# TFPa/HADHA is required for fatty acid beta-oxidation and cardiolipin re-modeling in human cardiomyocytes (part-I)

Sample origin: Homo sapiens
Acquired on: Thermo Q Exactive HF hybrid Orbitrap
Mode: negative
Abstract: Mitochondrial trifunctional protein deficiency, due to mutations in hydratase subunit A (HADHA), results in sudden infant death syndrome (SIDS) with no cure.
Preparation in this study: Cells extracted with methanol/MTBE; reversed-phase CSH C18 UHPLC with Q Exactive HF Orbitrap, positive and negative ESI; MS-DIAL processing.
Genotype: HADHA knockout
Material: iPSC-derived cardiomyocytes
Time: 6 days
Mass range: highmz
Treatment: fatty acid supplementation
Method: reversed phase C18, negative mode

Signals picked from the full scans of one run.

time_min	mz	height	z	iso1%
4.78	1783.1201	2.6e4	1	98
4.78	1607.0952	2.6e4	-	-
4.78	1747.0812	2.5e4	1	96
4.78	1599.1490	2.4e4	-	-
4.79	1687.1021	6.2e4	1	127
4.79	1406.0320	3.3e4	1	51
4.79	1824.1358	3.3e4	1	102
4.79	1991.3432	2.7e4	1	130
4.79	1560.0464	2.5e4	1	99
4.79	1601.0565	2.0e4	1	104
4.79	1880.1185	2.0e4	1	107
4.79	1557.1359	1.7e4	-	-
4.79	1562.0480	6.7e4	1	95
4.79	1653.1141	5.2e4	-	-
4.79	1635.0799	7.4e4	1	105
4.79	1651.0829	7.2e4	1	93
4.79	1657.0589	3.0e4	1	111
4.79	1749.1108	2.9e4	1	83
4.79	1613.0786	2.7e4	-	-
4.79	1494.0500	8.4e4	1	95
4.79	1631.0480	7.0e4	1	98
4.79	1534.0410	5.5e4	1	106
4.80	1484.0056	1.7e4	1	106
4.81	1592.1369	3.6e4	-	-
4.81	1737.1178	2.7e4	1	108
4.81	1695.1434	1.0e5	1	109
4.81	1751.1291	8.7e4	1	113
4.81	1442.0003	5.1e4	1	87
4.81	1584.0417	3.2e4	1	101
4.81	1455.0485	8.1e4	1	64
4.81	1640.1090	6.8e4	1	92
4.81	1550.0823	4.4e4	1	57
4.82	1548.0762	7.1e4	-	-
4.82	1425.0814	2.3e4	1	84
4.82	1254.7647	1.9e4	1	80
4.83	1531.1450	3.3e4	-	-
4.83	1227.7491	1.7e4	1	89
4.83	1457.0492	2.8e4	-	-
4.83	1931.3876	2.0e4	-	-
4.83	1395.9888	1.9e4	1	43
4.83	1598.1024	1.0e5	-	-
4.83	1532.1548	4.8e4	1	53
4.83	1477.0252	2.3e4	-	-
4.83	1229.9759	1.8e4	1	92
4.84	1981.8977	7.8e4	2	223
4.84	1601.0970	4.5e4	1	52
4.84	1495.1437	3.8e4	1	100
4.84	1468.0171	3.8e4	1	94
4.84	1394.9842	2.3e4	-	-
4.84	1654.1250	7.7e4	1	90
4.84	1612.1382	7.2e4	-	-
4.84	1933.3869	6.2e4	-	-
4.84	1943.8938	4.3e4	2	179
4.84	1968.8891	3.5e4	2	164
4.84	1919.8892	3.3e4	-	-
4.84	1621.8809	3.0e4	1	88
4.84	1622.3889	2.5e4	2	106
4.84	1623.3432	2.1e4	-	-
4.84	1781.1287	1.8e4	1	79
4.84	1984.4066	7.1e4	-	-
4.84	1543.1537	2.3e4	-	-
4.85	1591.6228	2.3e4	1	72
4.85	1969.8948	8.0e4	-	-
4.86	1983.9032	1.3e5	-	-
4.86	1970.3966	9.1e4	1	83
4.86	1956.8891	8.7e4	2	194
4.86	1945.3899	7.8e4	-	-
4.86	1944.8914	7.1e4	1	92
4.86	1920.3831	3.2e4	-	-
4.86	1420.0600	2.0e4	1	47
4.86	1622.3400	1.9e4	-	-
4.86	1994.9069	1.7e4	2	291
4.86	1931.8864	4.3e4	2	150
4.86	1970.8985	1.0e5	-	-
4.88	1540.1438	4.0e4	1	87
4.88	1577.1262	3.3e4	-	-
4.88	1678.1280	4.2e4	1	96
4.88	1730.1541	3.9e4	1	85
4.88	1716.1401	3.4e4	1	84
4.88	1532.0775	2.4e4	1	52
4.88	1907.3837	1.8e4	-	-
4.88	1702.1144	1.7e4	-	-
4.88	1545.0866	8.4e4	-	-
4.88	1592.0947	5.7e4	1	91
4.88	1521.0723	5.6e4	-	-
4.88	1666.1242	5.6e4	1	95
4.88	1653.1160	4.6e4	-	-
4.88	1470.0530	2.8e4	1	63
4.88	1997.4178	2.7e4	1	39
4.88	1490.1257	2.2e4	1	91
4.89	1566.1572	1.7e4	1	123
4.89	1671.1424	1.2e5	1	93
4.89	1971.9052	7.3e4	1	50
4.89	1618.0997	7.1e4	-	-
4.89	1680.1376	6.8e4	1	80
4.89	1616.0983	4.4e4	1	85
4.89	1703.1304	3.4e4	-	-
4.89	1526.1056	2.9e4	-	-
4.89	1580.1178	2.3e4	-	-
4.89	1488.0947	1.9e4	1	85
